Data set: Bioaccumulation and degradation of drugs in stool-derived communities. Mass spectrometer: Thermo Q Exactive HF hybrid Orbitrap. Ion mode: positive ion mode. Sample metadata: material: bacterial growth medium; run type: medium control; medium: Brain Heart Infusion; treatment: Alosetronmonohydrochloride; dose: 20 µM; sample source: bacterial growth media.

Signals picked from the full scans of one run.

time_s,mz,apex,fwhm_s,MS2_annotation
197,86.0968,5.9e6,2,C5H12N+
198,163.1328,7.2e6,2,
199,79.0217,7.7e6,2,
201,79.0216,8.8e6,11,
204,86.0968,5.6e6,4,
208,163.1329,7.8e6,12,
210,79.0216,6.9e6,2,
212,86.0968,5.5e6,4,
212,79.0217,6.4e6,2,
215,163.1329,7.9e6,8,
217,79.0216,5.4e6,2,
218,163.1329,7.3e6,2,
219,79.0217,4.9e6,3,
220,118.0864,9.5e6,3,
220,86.0968,5.3e6,3,
